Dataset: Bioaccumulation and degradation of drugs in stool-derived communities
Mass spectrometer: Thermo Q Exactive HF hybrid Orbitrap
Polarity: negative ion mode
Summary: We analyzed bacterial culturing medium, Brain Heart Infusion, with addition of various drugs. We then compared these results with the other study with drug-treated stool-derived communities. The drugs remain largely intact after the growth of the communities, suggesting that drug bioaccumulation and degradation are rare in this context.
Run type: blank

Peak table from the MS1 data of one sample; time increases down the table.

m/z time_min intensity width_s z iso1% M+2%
219.087 0.47 1.1e5 5 - - -
257.984 0.47 9.6e4 3 - - -
253.085 0.47 6.3e4 6 - - -
191.855 0.47 5.2e4 2 - - -
102.931 0.47 5.0e4 3 - - -
223.900 0.47 3.9e4 7 - - -
159.102 0.48 2.1e5 3 - - -
160.935 0.48 1.8e5 3 - - -
316.997 0.48 1.3e5 3 - - -
290.133 0.48 1.3e5 3 - - -
221.903 0.48 1.3e5 6 - - -
422.191 0.48 9.0e4 3 - - -
114.933 0.48 8.6e4 4 - - -
405.017 0.48 6.9e4 4 - - -
233.930 0.48 6.5e4 22 - - -
139.014 0.48 6.3e4 6 - - -
98.955 0.48 6.0e4 18 - - -
279.008 0.48 5.8e4 3 - - -
311.127 0.48 5.5e4 2 - - -
367.021 0.48 4.9e4 3 - - -
233.936 0.48 4.7e4 5 - - -
437.024 0.48 3.9e4 2 - - -
178.051 0.48 3.2e4 4 - - -
181.087 0.48 1.5e5 3 - - -
205.009 0.48 1.0e5 24 - - -
347.007 0.48 1.0e5 3 - - -
229.937 0.48 1.0e5 17 - - -
197.045 0.48 9.8e4 3 - - -
223.000 0.48 8.0e4 15 - - -
373.011 0.48 6.7e4 46 - - -
419.033 0.48 5.5e4 5 - - -
307.020 0.48 5.2e4 3 - - -
343.213 0.48 4.9e4 3 - - -
122.032 0.48 4.2e4 3 - - -
225.077 0.49 2.1e5 3 - - -
145.923 0.49 1.0e5 8 - - -
149.002 0.49 9.7e4 9 - - -
109.065 0.49 8.8e4 2 - - -
303.008 0.49 6.2e4 20 - - -
111.008 0.49 6.0e4 3 - - -
94.980 0.49 5.8e4 4 - - -
188.941 0.49 5.7e4 6 - - -
256.822 0.49 5.2e4 3 - - -
451.040 0.49 4.9e4 9 - - -
411.046 0.49 4.0e4 3 - - -
295.095 0.49 3.7e4 3 - - -
95.049 0.50 1.1e5 2 - - -
397.031 0.50 6.0e4 3 - - -
293.102 0.50 5.3e4 8 - - -
193.050 0.50 5.1e4 3 - - -
155.012 0.50 4.5e4 6 - - -
285.909 0.50 4.3e4 3 - - -
111.081 0.50 1.6e5 3 - - -
302.981 0.50 1.3e5 2 - - -
315.218 0.50 8.9e4 3 - - -
123.081 0.50 6.1e4 3 - - -
329.197 0.50 4.7e4 3 - - -
195.066 0.50 4.1e4 3 - - -
315.035 0.51 1.7e5 2 - - -
272.971 0.51 7.4e4 2 - - -
125.024 0.51 7.0e4 4 - - -
211.000 0.51 6.5e4 3 - - -
343.102 0.51 5.9e4 6 - - -
251.015 0.51 3.8e4 3 - - -
155.034 0.52 1.0e5 3 - - -
303.181 0.52 4.5e4 3 - - -
258.107 0.52 4.4e4 3 - - -
189.076 0.53 1.7e5 2 - - -
217.072 0.53 1.4e5 8 - - -
256.113 0.53 1.2e5 2 - - -
301.202 0.53 1.2e5 4 - - -
301.039 0.53 9.8e4 2 - - -
329.086 0.53 8.5e4 3 - - -
401.107 0.53 8.1e4 3 - - -
283.082 0.53 7.8e4 2 - - -
385.031 0.53 6.7e4 9 - - -
175.024 0.53 5.5e4 2 - - -
337.012 0.53 5.2e4 5 - - -
265.148 0.53 4.2e4 3 - - -
199.061 0.53 2.2e5 3 - - -
315.018 0.53 6.8e4 2 - - -
221.066 0.53 5.5e4 6 - - -
286.996 0.53 5.2e4 15 - - -
403.161 0.53 5.0e4 3 - - -
279.109 0.53 4.6e4 6 - - -
152.035 0.53 4.3e4 14 - - -
431.193 0.53 3.6e4 2 - - -
241.989 0.54 2.4e5 3 - - -
332.992 0.54 2.3e5 2 - - -
227.054 0.54 2.1e5 3 - - -
175.061 0.54 1.9e5 4 - - -
204.972 0.54 1.7e5 3 - - -
216.980 0.54 1.4e5 3 - - -
299.994 0.54 1.4e5 3 - - -
273.060 0.54 1.2e5 3 - - -
284.939 0.54 1.1e5 3 - - -
373.995 0.54 9.7e4 2 - - -
241.952 0.54 8.0e4 2 - - -
341.123 0.54 7.8e4 5 - - -
303.989 0.54 6.8e4 3 - - -
